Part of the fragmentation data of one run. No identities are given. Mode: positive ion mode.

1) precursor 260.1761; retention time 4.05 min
146.0606,236
147.0703,160
159.0703,670
162.0566,241
172.0763,190
175.0620,1000
176.0683,170
186.0917,320
188.0703,174
258.1864,482

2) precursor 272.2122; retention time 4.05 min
158.0565,98
159.0692,941
160.0732,80
168.0800,117
172.0765,372
173.0806,89
184.0774,542
185.0844,371
186.0898,126
270.1856,1000

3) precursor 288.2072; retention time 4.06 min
143.1120,175
148.0723,156
159.0735,165
175.0656,920
176.0647,208
186.0629,326
188.0703,703
190.0850,198
198.0872,326
286.1833,1000

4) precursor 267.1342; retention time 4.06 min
146.0550,116
159.0709,757
168.0805,127
172.0762,243
184.0753,1000
185.0811,376
198.0911,321
253.1165,116

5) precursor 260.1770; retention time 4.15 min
146.0613,119
147.0685,263
159.0669,33
172.0775,38
174.0584,53
175.0641,1000
176.0674,146
188.0714,305
189.0776,40
258.1851,113

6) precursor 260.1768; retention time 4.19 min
146.0609,170
147.0681,202
159.0683,179
160.0735,57
172.0754,78
175.0643,1000
176.0657,194
188.0702,278
189.0741,87
258.1855,388

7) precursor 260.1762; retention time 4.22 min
146.0601,166
147.0687,146
159.0690,173
160.0733,166
172.0766,174
173.0799,120
175.0636,720
176.0640,98
188.0726,173
258.1843,1000

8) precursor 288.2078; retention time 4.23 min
146.0573,556
159.0706,914
162.0616,1000
172.0786,778
175.0681,741
184.0783,815
198.0913,791
201.0926,432
247.0484,457
286.1812,939

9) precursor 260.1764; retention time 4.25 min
146.0560,148
147.0671,183
159.0676,604
160.0729,137
172.0769,360
175.0633,985
176.0679,195
186.0668,98
189.0756,116
258.1832,1000

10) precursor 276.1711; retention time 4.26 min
147.0579,125
159.0666,136
162.0745,136
175.0674,298
176.0692,158
188.0739,298
188.9968,125
200.0545,114
273.2052,1000
274.1925,801

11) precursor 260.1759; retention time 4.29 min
132.0497,86
146.0638,156
147.0706,264
175.0639,1000
176.0627,108
186.0567,852
188.0734,231
189.0771,157
202.0823,221
258.1533,441

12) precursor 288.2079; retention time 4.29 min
143.1045,249
159.0671,487
162.0538,244
175.0646,1000
184.0769,269
186.0598,639
187.0655,310
188.0694,223
198.0932,365
286.1842,853

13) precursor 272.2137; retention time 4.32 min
159.0706,704
160.0715,132
168.0828,120
172.0776,487
173.0828,110
184.0774,743
185.0832,379
186.0910,152
198.0924,51
270.1876,1000

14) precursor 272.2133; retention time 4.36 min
159.0702,754
160.0731,158
168.0833,94
172.0779,557
173.0821,138
184.0773,742
185.0840,396
186.0899,150
198.0916,50
270.1886,1000

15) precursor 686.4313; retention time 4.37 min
270.1870,1000
271.1914,136
272.2028,973
273.2040,206
437.1890,39

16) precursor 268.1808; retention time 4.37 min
159.0698,250
160.0722,45
168.0825,143
172.0777,245
173.0866,39
184.0774,1000
185.0856,520
186.0905,104
198.0934,101
199.0985,34

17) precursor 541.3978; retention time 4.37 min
115.0430,36
270.1873,1000
271.1915,323
272.2016,856
273.2057,157
337.9248,62
372.7706,36
395.4791,39
404.4915,38
423.8701,45

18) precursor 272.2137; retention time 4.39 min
159.0700,931
160.0732,150
168.0830,64
172.0774,584
173.0833,154
184.0770,572
185.0840,297
186.0915,113
198.0920,118
270.1878,1000

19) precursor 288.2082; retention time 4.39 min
103.0525,208
159.0703,280
162.0631,260
172.0812,221
175.0636,734
184.0827,239
186.0788,242
189.0758,197
200.0668,201
286.1850,1000

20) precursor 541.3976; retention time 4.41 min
185.0865,41
256.1270,39
268.1801,36
270.1864,1000
271.1863,117
271.8590,21
272.2018,883
273.2155,65
303.0655,39
456.6974,36

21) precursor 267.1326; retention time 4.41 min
159.0681,707
168.0811,311
172.0760,250
173.0919,58
183.0724,55
184.0760,1000
185.0859,654
186.0894,141
198.0934,360
227.2452,54

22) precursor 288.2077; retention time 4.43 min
146.0606,260
159.0651,876
172.0764,328
175.0630,814
176.0724,229
184.0772,291
186.0542,633
188.0713,593
198.0918,257
286.1792,1000

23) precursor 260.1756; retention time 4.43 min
133.0549,95
146.0626,237
162.0617,137
172.0983,122
175.0663,1000
176.0731,221
186.0554,157
188.0730,260
200.1011,99
258.1602,107

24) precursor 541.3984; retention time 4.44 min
243.2960,73
250.9105,76
259.1655,88
270.1852,822
271.1800,137
272.2021,1000
273.2112,254
424.4728,129
480.4822,88
516.4802,81

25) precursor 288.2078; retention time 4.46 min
159.0689,567
160.0721,227
172.0788,257
175.0613,677
176.0678,204
184.0771,259
186.0566,730
188.0723,443
198.0930,207
286.1810,1000

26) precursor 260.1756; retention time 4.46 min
139.0694,89
146.0789,98
147.0695,154
148.0803,110
175.0633,1000
176.0641,195
186.0557,142
187.0656,98
188.0676,301
258.1478,264

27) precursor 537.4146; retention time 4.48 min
236.1027,71
238.9514,77
269.2670,68
270.1852,1000
271.1980,214
272.2036,211
322.2458,105
411.7922,71
417.9720,71
450.7242,94

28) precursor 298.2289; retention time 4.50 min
159.0690,807
172.0786,1000
173.0815,147
186.0909,178
196.9751,147
197.0824,193
200.1095,142
227.1307,168
270.1783,168
296.1997,157

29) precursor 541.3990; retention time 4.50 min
185.0811,29
270.1876,1000
271.1922,145
272.2033,973
273.2050,142

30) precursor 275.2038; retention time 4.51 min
159.0694,205
160.0723,163
172.0771,133
173.0808,93
272.2042,488
273.2067,1000

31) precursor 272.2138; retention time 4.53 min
159.0706,1000
160.0742,173
168.0824,100
172.0783,703
173.0834,158
184.0780,778
185.0852,298
186.0915,143
198.0927,54
270.1885,973

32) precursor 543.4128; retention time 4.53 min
270.1892,386
271.1905,82
272.2039,1000
273.2092,147

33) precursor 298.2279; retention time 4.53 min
159.0679,1000
160.0825,254
168.0894,200
172.0756,957
173.0824,638
183.0687,243
184.0772,492
187.0834,211
198.0921,389
296.2063,476

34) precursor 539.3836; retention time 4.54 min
173.1093,36
185.0836,43
186.0909,49
267.2841,37
269.2572,35
270.1861,1000
271.1869,153
272.2019,938
273.2082,99
537.3890,49

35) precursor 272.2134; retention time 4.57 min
130.0664,67
159.0704,1000
160.0732,199
168.0825,44
172.0774,624
173.0831,247
184.0776,217
185.0831,151
186.0907,86
270.1852,242

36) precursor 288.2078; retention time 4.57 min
146.0609,320
159.0691,717
162.0541,226
172.0771,179
175.0653,972
186.0583,462
188.0692,443
189.0793,156
202.0914,178
286.1877,1000

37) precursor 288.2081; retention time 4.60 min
146.0615,151
147.0687,164
159.0695,216
162.0548,151
175.0632,1000
176.0681,188
186.0601,352
188.0717,420
189.0758,96
286.1880,416

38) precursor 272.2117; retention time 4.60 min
159.0690,997
160.0740,418
168.0825,172
172.0763,479
173.0860,96
175.0621,133
184.0766,616
185.0836,496
186.0848,236
270.1866,1000

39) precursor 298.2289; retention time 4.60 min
159.0692,998
160.0722,552
172.0781,1000
173.0848,277
184.0797,234
186.0941,129
187.1006,170
211.1006,141
212.1136,234
296.1979,466

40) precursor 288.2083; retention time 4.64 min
146.0633,145
147.0690,129
159.0693,288
162.0593,159
175.0635,1000
186.0593,297
188.0706,355
189.0800,98
202.0900,105
286.1869,392

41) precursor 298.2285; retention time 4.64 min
159.0713,625
160.0737,218
172.0762,1000
173.0815,133
176.0649,82
184.0754,72
186.0898,201
196.0733,68
268.3369,81
296.2009,350

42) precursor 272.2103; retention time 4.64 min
159.0693,615
160.0734,254
172.0789,686
173.0837,222
184.0790,1000
185.0796,512
186.0555,179
198.0902,194
202.0949,186
270.1838,957

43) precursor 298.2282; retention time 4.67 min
158.0642,253
159.0692,911
172.0738,1000
173.0806,234
183.0607,120
184.0784,136
200.1087,110
210.0912,294
211.0933,133
296.2002,694

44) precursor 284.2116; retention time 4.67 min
146.0626,134
159.0695,177
172.0747,200
174.0555,131
175.0626,397
184.0762,166
185.0816,281
186.0555,1000
188.0738,232
202.0882,122

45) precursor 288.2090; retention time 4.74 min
146.0607,92
147.0679,101
175.0653,1000
176.0663,116
186.0559,509
187.0604,59
188.0728,308
189.0771,84
202.0875,59
286.1866,584

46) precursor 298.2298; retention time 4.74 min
158.0618,74
159.0696,670
160.0730,143
172.0777,1000
173.0812,212
184.0759,182
186.0897,65
198.0909,117
199.1006,58
296.2009,362

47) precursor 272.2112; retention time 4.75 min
131.0775,256
159.0712,818
159.1864,289
172.0733,504
175.0651,496
184.0766,1000
185.0844,372
186.0835,314
200.1002,273
270.1897,826

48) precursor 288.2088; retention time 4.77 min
146.0611,157
147.0694,140
172.0772,74
175.0643,1000
176.0675,242
186.0550,545
187.0588,82
188.0717,502
189.0776,166
286.1884,405

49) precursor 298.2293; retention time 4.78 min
158.0625,84
159.0689,712
172.0770,1000
173.0825,217
184.0748,184
185.0814,79
186.0939,110
198.0925,102
210.0910,82
296.2021,329

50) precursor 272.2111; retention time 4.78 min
158.0625,207
159.0686,683
172.0831,379
173.0794,173
175.0644,228
184.0775,1000
185.0831,648
186.0881,421
188.0696,166
270.1852,469

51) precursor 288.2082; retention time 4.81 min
146.0608,90
147.0683,213
159.0695,94
175.0646,1000
176.0685,196
186.0560,608
187.0587,118
188.0713,441
189.0759,139
286.1863,813

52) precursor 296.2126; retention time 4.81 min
159.0680,687
172.0792,1000
173.0805,215
183.0712,242
184.0790,568
185.0827,399
196.0775,255
198.0911,162
210.0950,922
212.1136,192

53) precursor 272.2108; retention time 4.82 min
84.9619,226
146.0628,177
159.0751,1000
168.0807,720
174.0810,201
184.0707,299
185.0841,598
186.0609,244
189.0672,171
270.1837,951

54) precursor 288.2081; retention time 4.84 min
146.0596,158
147.0663,182
159.0709,81
175.0637,664
176.0676,125
186.0568,949
187.0589,100
188.0711,283
202.0880,99
286.1830,1000

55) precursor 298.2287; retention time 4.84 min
145.0514,138
159.0707,793
160.0719,211
168.0805,219
172.0765,919
173.0747,170
184.0758,1000
185.0828,559
186.0872,219
296.2097,251

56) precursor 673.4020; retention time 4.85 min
211.1348,511
272.1822,352
315.1046,761
357.1783,182
381.2589,1000
381.3592,222
382.2547,494
419.3539,239
503.2457,574
527.3204,426

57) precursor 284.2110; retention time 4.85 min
146.0608,136
174.0578,82
175.0630,153
176.0662,43
186.0548,1000
187.0584,125
188.0749,130
200.0686,83
201.0757,55
202.0898,74

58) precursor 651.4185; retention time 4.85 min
147.0700,111
153.1296,442
171.0634,60
171.1385,1000
175.0597,58
184.0699,66
189.1498,98
257.0925,62
293.1284,60
644.2724,77

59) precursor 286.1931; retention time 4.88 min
146.0612,112
147.0701,42
174.0591,77
175.0624,425
186.0559,1000
187.0606,120
188.0697,181
189.0754,54
200.0717,58
201.0801,66

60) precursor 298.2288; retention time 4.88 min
159.0689,532
160.0781,312
172.0777,643
184.0775,1000
185.0806,409
186.0969,162
198.0942,127
199.0972,289
265.9926,130
296.2030,162

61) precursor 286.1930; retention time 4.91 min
146.0622,87
147.0686,58
174.0576,79
175.0641,324
186.0573,1000
187.0590,88
188.0701,212
200.0665,63
201.0822,41
202.0856,58

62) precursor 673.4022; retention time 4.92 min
211.1326,245
315.1053,1000
316.1102,243
333.1135,139
381.2574,975
382.2684,249
503.2475,421
504.2442,150
527.3261,203
528.3268,132

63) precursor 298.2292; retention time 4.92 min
159.0680,712
160.0719,158
168.0831,158
172.0763,467
173.0803,150
183.0712,118
184.0777,1000
185.0843,730
186.0950,239
296.2037,100

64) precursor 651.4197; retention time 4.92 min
111.1168,105
135.1186,288
153.1282,1000
154.1321,130
171.0665,93
171.1391,997
189.1490,144
239.0918,121
257.1052,94
293.1194,120

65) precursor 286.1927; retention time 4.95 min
146.0621,135
147.0678,67
174.0567,56
175.0639,288
186.0553,1000
187.0591,176
188.0721,169
189.0773,78
200.0744,58
202.0914,87

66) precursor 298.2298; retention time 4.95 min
159.0693,696
160.0717,94
168.0804,140
172.0780,623
173.0817,59
183.0746,96
184.0758,1000
185.0848,605
186.0925,208
198.0916,168

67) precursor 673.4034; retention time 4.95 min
211.1394,216
315.1047,1000
316.1029,212
317.1282,149
333.1203,135
381.2634,784
382.2723,257
503.2468,807
504.2428,162
527.3160,185

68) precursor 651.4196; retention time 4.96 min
135.1159,306
147.0675,198
153.0609,161
153.1286,1000
154.1289,142
163.1508,173
171.1409,864
172.1455,266
189.1516,164
239.0889,238

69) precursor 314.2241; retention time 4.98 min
146.0613,335
159.0674,231
160.0733,174
172.0771,365
174.0554,282
175.0640,1000
186.0582,295
188.0688,850
200.0654,172
312.2292,735

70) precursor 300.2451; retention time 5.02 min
159.0699,495
160.0702,110
168.0857,58
172.0779,448
173.0775,68
184.0767,582
185.0846,227
186.0868,135
214.1243,61
298.2180,1000

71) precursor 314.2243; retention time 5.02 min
146.0590,400
147.0733,251
159.0717,831
172.0788,553
174.0587,435
175.0661,1000
176.0647,510
188.0731,980
200.0765,270
312.2313,980

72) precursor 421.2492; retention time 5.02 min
110.0728,182
141.0908,125
203.0496,145
221.0517,696
289.0064,1000
307.0233,382
314.2628,105
321.1433,378
322.1534,128
333.9919,139

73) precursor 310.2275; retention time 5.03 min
146.0625,435
159.0672,1000
172.0767,391
184.0734,594
185.0861,464
186.0848,391
200.1120,551
210.0917,899
212.0938,420
224.1021,696

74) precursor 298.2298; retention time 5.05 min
158.0597,88
159.0694,342
160.0717,91
168.0833,151
172.0780,489
173.0827,116
184.0776,1000
185.0843,620
186.0903,267
198.0922,214

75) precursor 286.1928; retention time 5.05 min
146.0639,310
175.0632,438
176.0756,82
186.0555,1000
187.0575,122
188.0699,401
189.0786,69
201.0801,55
202.0861,142
216.1515,55

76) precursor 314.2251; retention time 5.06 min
139.9876,208
146.0595,255
147.0888,266
159.0689,260
172.0769,500
175.0629,1000
186.0903,386
188.0719,417
199.0579,245
312.2347,969

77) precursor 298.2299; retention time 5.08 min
159.0693,752
160.0760,82
168.0831,118
172.0763,414
173.0820,220
184.0769,1000
185.0853,504
186.0905,290
198.0928,133
214.1265,59

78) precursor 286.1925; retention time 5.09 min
130.0650,69
146.0594,91
147.0636,50
175.0663,385
184.0786,71
186.0580,1000
187.0571,61
188.0732,196
189.0887,56
202.0861,55

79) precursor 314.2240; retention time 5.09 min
144.0362,259
146.0597,287
175.0659,818
186.0565,378
188.0693,1000
199.0887,259
203.0681,224
240.1746,224
249.2175,252
271.2368,224

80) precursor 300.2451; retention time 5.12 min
159.0694,344
160.0729,137
168.0822,60
172.0769,361
173.0866,73
184.0774,527
185.0834,314
186.0897,112
198.0936,54
298.2187,1000

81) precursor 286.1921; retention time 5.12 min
120.0387,76
130.0651,126
146.0663,78
159.0708,78
167.0824,87
175.0605,493
186.0547,1000
187.0603,87
188.0738,141
202.0885,89

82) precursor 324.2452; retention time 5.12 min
160.0751,355
172.0818,491
173.0894,325
183.0942,225
185.0848,284
198.0929,1000
199.0965,237
213.1080,177
225.0999,183
309.1323,225

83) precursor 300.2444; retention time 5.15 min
159.0691,1000
160.0755,235
168.0826,150
172.0769,957
184.0753,406
185.0814,278
186.0966,121
214.1213,187
228.1363,98
298.2168,717

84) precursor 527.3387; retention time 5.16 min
129.0567,82
169.0466,162
187.0611,90
211.1320,1000
253.1270,73
260.1622,85
357.1915,576
381.2608,833
382.2506,237
383.2753,107

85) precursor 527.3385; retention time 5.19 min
121.0604,155
169.0593,115
211.1318,1000
270.0941,124
283.1430,111
305.0444,164
357.1900,946
381.2612,721
387.2952,142
471.8738,119

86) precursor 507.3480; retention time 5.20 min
107.0911,177
111.1188,102
135.1186,197
136.1164,177
142.0620,100
153.1293,1000
154.1339,141
171.1397,438
245.1592,80
254.1320,102

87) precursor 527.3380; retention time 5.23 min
84.0830,93
171.1300,99
211.1285,258
252.1342,96
325.1933,85
328.2926,96
342.2856,80
357.1923,580
358.1790,179
381.2589,1000

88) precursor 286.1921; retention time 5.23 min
133.0580,99
146.0593,269
148.0649,116
172.0707,139
175.0649,381
186.0537,1000
187.0587,656
188.0747,293
189.0761,136
200.0674,316

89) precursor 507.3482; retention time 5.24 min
115.0771,97
135.1151,533
142.0620,145
153.1295,1000
171.1396,492
172.1376,90
246.1182,97
347.9456,88
359.2718,100
439.2422,88

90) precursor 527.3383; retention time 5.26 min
98.9797,36
135.0032,36
169.0500,81
187.0548,80
211.1313,726
212.1358,55
357.1902,644
358.1839,74
381.2599,1000
382.2750,126

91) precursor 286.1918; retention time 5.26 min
115.0498,146
146.0629,174
147.0630,243
174.0546,194
175.0658,761
176.0751,299
186.0573,1000
187.0556,287
200.0767,134
201.0853,174

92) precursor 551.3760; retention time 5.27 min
146.8497,636
156.0785,561
169.0490,455
233.1138,500
244.1323,455
248.1121,455
317.0496,561
379.1683,1000
465.2464,530
533.2886,500

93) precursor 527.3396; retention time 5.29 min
169.0483,309
187.0517,76
209.0886,90
211.1329,763
212.1362,143
229.1517,55
357.1844,676
358.1956,177
381.2610,1000
382.2617,245

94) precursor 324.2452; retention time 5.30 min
158.0542,303
159.0648,505
160.0774,358
168.0829,321
172.0704,1000
173.0806,615
180.0365,294
184.0671,312
185.0896,615
198.0920,532

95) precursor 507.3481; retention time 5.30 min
97.0664,205
109.1025,79
111.1186,75
135.1181,301
136.1335,52
153.1272,1000
154.1282,176
171.1393,347
172.1433,84
173.1507,54

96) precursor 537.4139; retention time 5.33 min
181.1586,1000
241.8170,710
276.1187,737
288.9963,500
363.1598,763
369.2095,816
378.1422,526
445.2465,710
497.2933,421
497.4088,500

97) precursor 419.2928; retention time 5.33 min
121.1023,189
227.9953,167
232.9593,172
234.1770,189
255.0130,272
278.9645,205
289.0112,1000
290.0078,233
293.1364,272
307.0137,278

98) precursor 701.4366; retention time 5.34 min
129.0565,351
147.0658,325
211.1269,395
271.2577,272
287.1032,333
315.1024,851
333.1235,281
357.1842,404
409.2929,1000
503.2568,763

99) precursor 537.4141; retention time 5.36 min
101.0575,851
136.9950,489
164.1457,660
240.1646,553
305.2332,404
369.1851,660
391.3695,468
439.2816,575
459.2346,404
497.2732,1000

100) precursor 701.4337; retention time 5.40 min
211.1317,232
239.1577,99
315.1064,627
333.1184,135
385.2236,101
409.2890,1000
410.2963,211
503.2422,154
531.2686,120
555.3499,274

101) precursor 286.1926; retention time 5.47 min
146.0552,237
172.0790,122
175.0652,841
185.0746,143
186.0574,1000
188.0695,335
200.0730,200
201.0750,127
228.1015,167
242.1148,151

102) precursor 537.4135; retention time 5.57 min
153.1330,433
164.1620,533
202.9500,450
233.1149,350
236.1807,433
297.2460,417
340.3108,1000
369.2094,467
497.2812,350
498.2904,433

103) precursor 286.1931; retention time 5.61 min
146.0551,100
147.0725,143
174.0578,147
175.0630,645
186.0591,1000
189.0810,175
201.0749,195
202.0794,124
214.0953,124

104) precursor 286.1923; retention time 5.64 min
145.0555,95
146.0552,67
147.0619,78
174.0747,104
175.0642,392
186.0560,1000
188.0721,81
189.0797,78
244.1722,70
284.3371,112

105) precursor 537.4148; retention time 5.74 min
83.0864,289
95.0870,577
135.1213,317
165.1514,289
256.2388,337
270.1875,375
283.2634,365
340.3206,779
497.2683,1000
498.2875,491

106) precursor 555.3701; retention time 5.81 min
169.0470,504
211.1316,669
212.1390,198
239.1584,263
298.1699,126
357.1850,633
358.1955,299
385.2291,158
409.2947,1000
410.2954,223

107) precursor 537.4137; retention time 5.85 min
85.0265,270
163.1509,252
181.1500,322
251.0419,513
276.2775,183
283.2604,243
369.2117,191
497.2724,1000
498.2825,243
533.4055,330

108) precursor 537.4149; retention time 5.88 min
164.1538,406
251.1832,377
260.1721,391
283.1746,406
283.2654,536
340.3264,1000
382.2308,406
450.3176,493
486.5369,449
498.2760,449

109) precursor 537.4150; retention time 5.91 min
102.0852,377
211.0932,478
252.0425,290
340.3266,812
341.3232,420
369.2013,1000
403.0174,304
498.2759,406

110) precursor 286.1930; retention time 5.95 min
146.0595,144
147.0705,158
175.0617,1000
182.0948,158
186.0590,599
192.0673,104
202.0882,173
206.0947,173
242.1143,223
268.2635,148

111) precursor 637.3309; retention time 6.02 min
124.1156,109
228.0527,119
290.0152,113
312.2547,145
337.0279,399
393.0784,180
395.1227,125
525.1779,158
581.2437,1000
637.3250,177

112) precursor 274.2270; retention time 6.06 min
147.0656,149
159.0733,144
173.1253,132
175.0680,127
186.0553,138
243.1980,144
244.1791,190
258.1885,621
259.1945,1000
272.2062,489

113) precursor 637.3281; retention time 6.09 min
147.1177,116
239.0527,100
295.1202,111
337.0220,269
393.0890,447
449.1556,162
525.1876,250
581.2437,1000
582.2424,317
583.2520,146

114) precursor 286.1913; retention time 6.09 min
146.0551,535
159.0736,253
174.0535,323
175.0634,909
176.0701,293
186.0572,1000
187.0567,313
201.0771,353
214.0952,273
284.3433,384

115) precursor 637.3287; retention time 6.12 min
147.1147,239
239.0457,67
295.1057,95
337.0262,433
338.0319,117
393.0859,610
525.1766,340
526.1779,144
581.2414,1000
582.2448,307

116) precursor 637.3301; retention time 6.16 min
147.1160,172
175.0180,162
239.0507,125
240.0444,128
337.0240,723
393.0863,428
525.1790,386
581.2405,1000
582.2498,218
583.2490,136

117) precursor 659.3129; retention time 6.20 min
172.1206,591
228.9588,432
254.2535,682
307.2074,659
321.6965,545
383.1413,727
445.3137,500
537.4024,704
581.2450,1000

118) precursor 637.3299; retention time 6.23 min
147.1182,151
239.0453,76
337.0241,513
393.0833,318
394.0928,65
469.1183,91
525.1782,325
526.1836,86
581.2411,1000
582.2477,252

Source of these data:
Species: Pseudomonas aeruginosa
Acquired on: microTOF LC
Preparation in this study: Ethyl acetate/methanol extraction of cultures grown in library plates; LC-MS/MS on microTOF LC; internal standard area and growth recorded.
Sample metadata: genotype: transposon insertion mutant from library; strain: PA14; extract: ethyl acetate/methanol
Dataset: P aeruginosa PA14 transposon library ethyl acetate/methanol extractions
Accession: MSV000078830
